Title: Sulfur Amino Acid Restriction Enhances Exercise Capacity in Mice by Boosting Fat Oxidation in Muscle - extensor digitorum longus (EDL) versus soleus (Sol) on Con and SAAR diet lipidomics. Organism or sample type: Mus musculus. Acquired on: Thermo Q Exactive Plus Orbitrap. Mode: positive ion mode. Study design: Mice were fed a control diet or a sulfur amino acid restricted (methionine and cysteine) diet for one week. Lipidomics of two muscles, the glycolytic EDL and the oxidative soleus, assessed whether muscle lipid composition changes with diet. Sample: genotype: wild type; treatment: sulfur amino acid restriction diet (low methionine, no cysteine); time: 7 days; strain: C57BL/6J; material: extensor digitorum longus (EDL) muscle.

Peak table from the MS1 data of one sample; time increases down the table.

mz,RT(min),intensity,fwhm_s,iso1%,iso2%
827.619,15.92,3.4e5,7,65,-
926.724,15.92,2.7e5,6,72,-
615.496,15.94,2.1e6,10,42,-
313.274,15.94,2.1e6,13,17,-
652.673,15.94,1.6e6,13,54,-
666.687,15.94,9.0e5,10,46,-
638.656,15.94,9.0e5,13,42,-
337.274,15.94,8.3e5,14,21,-
568.567,15.94,8.3e5,13,36,-
985.882,15.94,7.7e5,228,30,-
828.650,15.94,6.9e5,13,55,-
664.671,15.94,6.5e5,10,34,-
493.498,15.94,5.3e5,27,31,-
593.514,15.94,4.0e5,15,-,-
510.525,15.94,3.4e5,15,-,-
639.496,15.94,3.4e5,7,-,-
537.488,15.94,3.3e5,11,-,-
715.549,15.94,2.8e5,29,48,-
758.222,15.96,2.2e6,10,59,48
710.593,15.96,1.1e6,31,52,-
692.619,15.96,9.9e5,11,57,-
638.573,15.96,6.9e5,8,36,-
802.572,15.96,5.7e5,10,54,-
848.655,15.96,4.8e5,7,-,-
838.630,15.96,4.3e5,11,50,-
944.756,15.96,3.4e5,18,70,-
669.335,15.98,2.2e6,197,-,-
575.504,15.98,1.4e6,11,36,-
480.514,15.98,1.0e6,10,35,-
790.688,15.98,8.9e5,10,30,-
677.470,15.98,8.2e5,11,47,-
465.265,15.98,7.0e5,17,25,-
839.700,15.98,4.2e5,8,50,-
748.586,15.98,3.0e5,8,-,-
694.708,15.98,2.8e5,10,-,-
740.706,15.98,2.7e5,49,-,-
689.512,16.01,9.2e5,8,49,-
782.607,16.01,5.1e5,6,60,-
766.634,16.01,5.0e5,10,56,-
806.648,16.03,1.1e6,11,51,-
515.339,16.03,7.8e5,13,29,-
507.441,16.03,6.7e5,10,41,-
734.739,16.03,4.4e5,11,56,-
824.655,16.03,4.0e5,13,63,-
479.483,16.03,3.8e5,21,-,-
833.711,16.03,3.4e5,10,55,-
766.655,16.03,2.7e5,10,50,-
762.624,16.03,2.7e5,11,-,-
634.650,16.03,2.6e5,8,-,-
816.704,16.06,1.9e6,10,22,-
759.673,16.06,1.7e6,55,-,-
826.572,16.06,1.3e6,13,50,-
598.541,16.06,1.1e6,10,35,-
665.512,16.06,9.4e5,8,44,-
742.636,16.06,5.0e5,8,55,-
743.678,16.06,4.4e5,43,-,-
643.530,16.06,4.0e5,10,-,-
688.588,16.06,3.5e5,7,-,-
804.817,16.06,3.1e5,14,61,-
846.730,16.06,2.5e5,53,-,-
792.671,16.08,6.6e5,11,54,-
339.289,16.08,5.5e5,24,-,-
650.536,16.08,2.8e5,14,-,-
823.666,16.10,1.4e6,13,38,-
641.512,16.10,1.2e6,13,41,-
718.635,16.10,6.8e5,13,53,-
501.431,16.10,6.5e5,8,36,-
670.338,16.10,5.8e5,211,-,-
664.588,16.10,4.5e5,11,-,-
619.530,16.10,4.2e5,13,45,-
413.266,16.10,2.7e5,88,-,-
445.368,16.10,2.7e5,22,-,-
649.661,16.13,2.0e6,13,43,11
774.601,16.13,1.3e6,11,47,14
429.373,16.13,1.2e6,22,27,-
736.766,16.13,8.3e5,11,48,-
842.664,16.13,7.2e5,21,-,-
601.520,16.13,5.0e5,13,39,-
750.782,16.13,4.0e5,11,58,-
722.751,16.13,3.8e5,13,53,-
564.499,16.13,3.3e5,10,-,-
645.655,16.13,3.1e5,10,-,-
827.700,16.15,1.1e6,10,42,-
756.590,16.15,8.7e5,11,47,-
830.607,16.15,7.4e5,10,55,-
523.436,16.15,6.4e5,8,34,-
774.318,16.15,5.2e5,148,-,-
360.324,16.15,2.6e5,105,-,-
836.658,16.17,1.4e6,10,59,-
664.697,16.17,1.1e6,11,52,-
796.666,16.17,7.8e5,10,55,-
647.671,16.17,4.0e5,8,-,-
628.494,16.17,4.0e5,8,-,-
734.776,16.17,3.5e5,10,-,-
720.760,16.17,2.6e5,11,-,-
939.850,16.20,1.2e6,13,69,29
947.912,16.20,9.4e5,13,62,28
552.572,16.20,6.5e5,13,39,-
624.557,16.20,4.4e5,13,-,-
710.572,16.20,2.9e5,10,46,-
553.499,16.20,2.6e5,15,-,-
742.620,16.20,2.4e5,15,-,-
686.573,16.22,2.0e6,10,44,11
672.557,16.22,3.5e5,8,-,-
700.608,16.22,3.1e5,46,-,-
382.347,16.22,2.4e5,8,-,-
711.381,16.22,2.4e5,14,-,-
806.604,16.24,1.5e6,20,54,-
768.734,16.24,1.4e6,11,55,-
520.473,16.24,1.3e6,10,36,-
576.572,16.24,1.3e6,10,39,-
786.683,16.24,6.5e5,10,46,-
714.687,16.24,6.1e5,17,56,-
698.256,16.24,5.9e5,10,68,-
843.667,16.24,4.0e5,22,-,-
728.703,16.24,3.5e5,35,51,-
447.383,16.24,2.7e5,7,-,-
808.664,16.24,2.5e5,8,-,-
742.589,16.27,1.0e6,10,45,24
642.604,16.27,8.3e5,11,37,-
656.620,16.27,5.9e5,10,44,-
524.541,16.27,5.6e5,18,37,-
728.573,16.27,4.9e5,7,53,-
607.471,16.27,3.6e5,10,-,-
597.429,16.27,3.6e5,8,-,-
906.850,16.27,3.3e5,10,54,-
788.640,16.27,3.2e5,11,54,-
828.588,16.27,2.8e5,14,52,-
772.599,16.27,2.5e5,6,-,-
727.683,16.27,2.5e5,8,-,-
628.588,16.27,2.4e5,8,-,-
691.486,16.29,4.7e5,10,38,-
756.606,16.29,3.7e5,8,62,-
600.520,16.29,3.1e5,15,-,-
756.635,16.31,1.0e6,10,49,-
507.514,16.31,9.7e5,15,31,-
386.342,16.31,5.8e5,11,29,-
812.698,16.31,5.1e5,8,58,-
776.654,16.31,4.1e5,10,59,-
868.680,16.31,3.9e5,11,65,-
566.552,16.31,3.3e5,10,-,-
808.623,16.31,2.8e5,7,-,-
834.681,16.31,2.7e5,7,-,-
804.705,16.31,2.7e5,8,-,-
593.468,16.34,1.9e6,8,44,10
508.415,16.34,4.7e5,8,-,-
738.625,16.34,4.6e5,14,52,-
965.866,16.34,3.6e5,21,79,-
680.573,16.34,3.5e5,8,-,-
830.709,16.34,2.9e5,8,48,-
486.395,16.36,1.9e6,10,30,-
798.682,16.36,1.8e6,10,46,-
820.664,16.36,7.1e5,10,44,-
491.410,16.36,4.1e5,11,-,-
848.616,16.36,2.9e5,7,-,-
494.530,16.36,2.6e5,7,-,-
595.530,16.38,1.7e6,11,40,-
682.636,16.38,3.4e5,11,64,-
633.486,16.38,2.7e5,7,-,-
547.473,16.38,2.6e5,13,-,-
830.664,16.38,2.5e5,11,-,-
832.241,16.41,1.8e6,10,-,-
640.588,16.41,1.7e6,10,38,-
833.241,16.41,1.6e6,10,63,35
760.676,16.41,8.5e5,55,29,-
735.438,16.41,5.2e5,11,31,-
702.649,16.41,5.0e5,55,-,-
802.670,16.41,4.3e5,11,55,-
699.604,16.41,4.0e5,118,-,-
676.552,16.41,3.6e5,10,43,-
777.468,16.41,3.0e5,8,-,-
626.536,16.43,1.5e6,11,42,-
490.389,16.43,7.7e5,109,-,-
620.598,16.43,7.0e5,14,42,-
732.591,16.43,3.9e5,10,40,-
739.704,16.43,3.0e5,49,-,-
630.513,16.43,2.6e5,57,-,-
538.540,16.43,2.6e5,102,-,-
538.556,16.45,5.1e5,25,45,-
782.651,16.45,4.1e5,14,58,-
602.588,16.45,3.0e5,10,-,-
620.562,16.45,2.6e5,13,-,-
436.342,16.45,2.4e5,151,-,-
596.598,16.48,1.1e6,11,44,-
564.499,16.48,8.7e5,11,34,-
521.530,16.48,7.9e5,25,36,-
627.452,16.48,7.9e5,10,45,-
385.274,16.48,6.6e5,11,32,-
648.630,16.48,3.3e5,10,60,-
634.578,16.48,2.6e5,13,-,-
841.716,16.50,7.6e5,13,50,-
790.704,16.50,5.0e5,74,54,-
927.798,16.50,3.4e5,8,-,-
264.269,16.50,3.2e5,18,-,-
587.457,16.50,3.1e5,10,-,-
491.393,16.50,3.0e5,104,-,-
720.521,16.50,2.5e5,7,-,-
628.603,16.52,1.0e6,10,38,-
764.640,16.52,9.6e5,14,52,-
529.354,16.52,4.9e5,14,-,-
